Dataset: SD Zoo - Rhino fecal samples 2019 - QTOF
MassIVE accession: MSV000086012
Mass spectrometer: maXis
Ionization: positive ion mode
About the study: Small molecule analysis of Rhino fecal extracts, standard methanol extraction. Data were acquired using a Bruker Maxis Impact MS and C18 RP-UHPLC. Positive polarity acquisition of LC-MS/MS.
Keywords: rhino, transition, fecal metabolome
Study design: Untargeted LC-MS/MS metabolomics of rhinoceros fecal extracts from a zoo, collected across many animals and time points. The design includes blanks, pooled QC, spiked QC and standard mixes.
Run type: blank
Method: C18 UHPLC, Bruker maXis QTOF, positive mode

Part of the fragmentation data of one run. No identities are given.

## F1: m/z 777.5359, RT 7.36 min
MZ & Rel. Int. \\
269.126 & 1 \\
777.536 & 100 \\

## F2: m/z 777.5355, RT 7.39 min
MZ & Rel. Int. \\
777.536 & 100 \\

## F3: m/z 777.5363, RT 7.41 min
MZ & Rel. Int. \\
777.537 & 100 \\

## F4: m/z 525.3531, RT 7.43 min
MZ & Rel. Int. \\
233.099 & 3 \\
277.143 & 3 \\
309.163 & 3 \\
525.350 & 100 \\

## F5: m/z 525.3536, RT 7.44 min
MZ & Rel. Int. \\
205.086 & 4 \\
207.101 & 2 \\
235.129 & 3 \\
251.088 & 2 \\
281.131 & 2 \\
522.343 & 3 \\
525.352 & 100 \\

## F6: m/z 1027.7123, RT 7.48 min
MZ & Rel. Int. \\
267.120 & 2 \\
309.137 & 2 \\
405.184 & 2 \\
1025.656 & 5 \\
1027.717 & 100 \\

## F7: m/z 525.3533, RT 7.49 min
MZ & Rel. Int. \\
80.948 & 2 \\
115.076 & 1 \\
121.110 & 1 \\
123.044 & 2 \\
209.078 & 2 \\
237.123 & 1 \\
279.156 & 2 \\
281.104 & 1 \\
293.144 & 2 \\
351.165 & 1 \\
353.191 & 2 \\
523.285 & 1 \\
525.351 & 100 \\

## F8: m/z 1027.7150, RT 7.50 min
MZ & Rel. Int. \\
1025.678 & 4 \\
1027.717 & 100 \\

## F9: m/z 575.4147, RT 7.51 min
MZ & Rel. Int. \\
137.059 & 5 \\
196.872 & 6 \\
197.078 & 4 \\
225.114 & 4 \\
237.106 & 4 \\
575.415 & 100 \\

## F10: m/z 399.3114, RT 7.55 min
MZ & Rel. Int. \\
123.043 & 12 \\
193.083 & 5 \\
210.080 & 6 \\
235.136 & 5 \\
237.110 & 6 \\
397.185 & 7 \\
399.309 & 100 \\

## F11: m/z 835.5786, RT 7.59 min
MZ & Rel. Int. \\
138.060 & 2 \\
181.082 & 1 \\
281.136 & 2 \\
427.207 & 1 \\
835.578 & 100 \\

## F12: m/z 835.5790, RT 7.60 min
MZ & Rel. Int. \\
385.187 & 1 \\
835.581 & 100 \\

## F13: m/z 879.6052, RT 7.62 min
MZ & Rel. Int. \\
879.607 & 100 \\

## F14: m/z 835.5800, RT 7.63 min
MZ & Rel. Int. \\
123.044 & 1 \\
835.580 & 100 \\

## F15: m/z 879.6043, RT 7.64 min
MZ & Rel. Int. \\
177.113 & 5 \\
879.605 & 100 \\

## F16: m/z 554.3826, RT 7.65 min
MZ & Rel. Int. \\
123.043 & 77 \\
137.058 & 58 \\
163.119 & 44 \\
164.922 & 51 \\
177.090 & 43 \\
181.086 & 42 \\
193.089 & 49 \\
237.109 & 100 \\
267.122 & 45 \\

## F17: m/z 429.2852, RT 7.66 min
MZ & Rel. Int. \\
128.952 & 9 \\
138.905 & 12 \\
197.078 & 17 \\
311.296 & 81 \\
312.302 & 14 \\
429.285 & 100 \\

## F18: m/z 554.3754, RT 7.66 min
MZ & Rel. Int. \\
117.095 & 3 \\
123.081 & 3 \\
151.074 & 2 \\
179.069 & 3 \\
189.040 & 2 \\
209.081 & 2 \\
223.097 & 1 \\
237.112 & 4 \\
238.126 & 2 \\
251.129 & 2 \\
253.102 & 2 \\
277.146 & 1 \\
554.375 & 100 \\

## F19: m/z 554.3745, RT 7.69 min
MZ & Rel. Int. \\
123.043 & 2 \\
123.082 & 1 \\
135.118 & 1 \\
181.086 & 2 \\
197.079 & 2 \\
237.108 & 2 \\
497.321 & 1 \\
554.373 & 100 \\

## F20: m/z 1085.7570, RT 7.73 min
MZ & Rel. Int. \\
153.055 & 3 \\
1085.760 & 100 \\

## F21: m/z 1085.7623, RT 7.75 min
MZ & Rel. Int. \\
446.099 & 3 \\
1085.761 & 100 \\

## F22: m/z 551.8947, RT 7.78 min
MZ & Rel. Int. \\
123.044 & 77 \\
195.102 & 46 \\
251.127 & 52 \\
271.114 & 47 \\
295.154 & 57 \\
323.146 & 36 \\
509.285 & 100 \\
510.283 & 35 \\
549.412 & 37 \\

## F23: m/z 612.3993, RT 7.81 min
MZ & Rel. Int. \\
80.951 & 6 \\
123.044 & 8 \\
177.058 & 6 \\
181.086 & 10 \\
209.084 & 7 \\
235.094 & 5 \\
267.117 & 5 \\
311.150 & 6 \\
323.150 & 10 \\
609.343 & 7 \\
612.400 & 100 \\

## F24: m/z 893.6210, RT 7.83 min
MZ & Rel. Int. \\
892.464 & 1 \\
893.523 & 2 \\
893.624 & 100 \\

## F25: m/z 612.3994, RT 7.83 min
MZ & Rel. Int. \\
123.041 & 13 \\
137.060 & 8 \\
164.923 & 6 \\
193.085 & 10 \\
237.112 & 10 \\
295.153 & 6 \\
325.166 & 6 \\
554.384 & 5 \\
583.390 & 7 \\
612.399 & 100 \\

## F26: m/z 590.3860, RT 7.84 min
MZ & Rel. Int. \\
97.065 & 10 \\
179.070 & 9 \\
221.117 & 10 \\
271.118 & 11 \\
554.371 & 49 \\
554.877 & 16 \\
556.371 & 9 \\
590.386 & 100 \\

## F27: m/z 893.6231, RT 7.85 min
MZ & Rel. Int. \\
283.115 & 1 \\
891.417 & 1 \\
891.550 & 1 \\
893.624 & 100 \\

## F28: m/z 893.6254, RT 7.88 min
MZ & Rel. Int. \\
893.624 & 100 \\

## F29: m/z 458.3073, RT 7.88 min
MZ & Rel. Int. \\
123.041 & 7 \\
123.082 & 4 \\
137.055 & 3 \\
163.115 & 3 \\
211.098 & 4 \\
229.120 & 3 \\
235.131 & 3 \\
331.216 & 4 \\
458.308 & 100 \\

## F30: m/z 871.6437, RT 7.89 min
MZ & Rel. Int. \\
81.072 & 5 \\
99.081 & 32 \\
101.096 & 5 \\
115.078 & 31 \\
117.091 & 16 \\
123.083 & 5 \\
157.124 & 100 \\
158.125 & 9 \\
175.132 & 7 \\
209.079 & 6 \\
215.167 & 12 \\

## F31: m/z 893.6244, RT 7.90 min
MZ & Rel. Int. \\
893.624 & 100 \\

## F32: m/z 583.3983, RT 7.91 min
MZ & Rel. Int. \\
193.083 & 1 \\
209.083 & 1 \\
265.106 & 1 \\
323.149 & 1 \\
351.177 & 1 \\
581.332 & 1 \\
581.390 & 1 \\
583.397 & 100 \\

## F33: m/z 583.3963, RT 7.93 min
MZ & Rel. Int. \\
123.043 & 1 \\
123.082 & 1 \\
137.058 & 1 \\
139.039 & 1 \\
139.078 & 1 \\
157.125 & 1 \\
197.080 & 1 \\
211.085 & 1 \\
221.086 & 1 \\
295.123 & 1 \\
447.291 & 1 \\
581.327 & 1 \\
583.397 & 100 \\

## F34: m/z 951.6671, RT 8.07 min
MZ & Rel. Int. \\
123.043 & 1 \\
157.122 & 1 \\
197.111 & 1 \\
341.159 & 1 \\
951.668 & 100 \\

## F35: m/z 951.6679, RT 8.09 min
MZ & Rel. Int. \\
951.388 & 1 \\
951.512 & 2 \\
951.669 & 100 \\
952.059 & 1 \\

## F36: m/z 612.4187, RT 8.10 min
MZ & Rel. Int. \\
99.081 & 2 \\
137.058 & 1 \\
209.082 & 1 \\
216.923 & 1 \\
237.109 & 1 \\
269.141 & 1 \\
283.118 & 1 \\
295.154 & 2 \\
323.150 & 1 \\
325.173 & 1 \\
612.418 & 100 \\

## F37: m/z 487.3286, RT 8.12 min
MZ & Rel. Int. \\
123.041 & 2 \\
137.059 & 1 \\
197.082 & 1 \\
209.081 & 2 \\
466.303 & 1 \\
466.803 & 1 \\
485.340 & 1 \\
487.329 & 100 \\

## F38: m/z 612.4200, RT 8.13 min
MZ & Rel. Int. \\
125.022 & 1 \\
132.987 & 1 \\
137.134 & 1 \\
151.148 & 1 \\
179.069 & 1 \\
195.103 & 1 \\
235.130 & 1 \\
237.115 & 1 \\
251.133 & 1 \\
323.149 & 1 \\
612.420 & 100 \\

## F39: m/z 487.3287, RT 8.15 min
MZ & Rel. Int. \\
80.947 & 1 \\
109.069 & 1 \\
123.041 & 1 \\
137.057 & 1 \\
182.092 & 1 \\
197.080 & 1 \\
209.079 & 2 \\
429.287 & 1 \\
466.300 & 2 \\
487.329 & 100 \\

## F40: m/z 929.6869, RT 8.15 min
MZ & Rel. Int. \\
99.081 & 19 \\
115.077 & 7 \\
123.044 & 5 \\
157.124 & 100 \\
158.127 & 19 \\
181.088 & 7 \\
215.166 & 18 \\
271.118 & 6 \\
311.148 & 5 \\
353.161 & 6 \\
369.204 & 7 \\
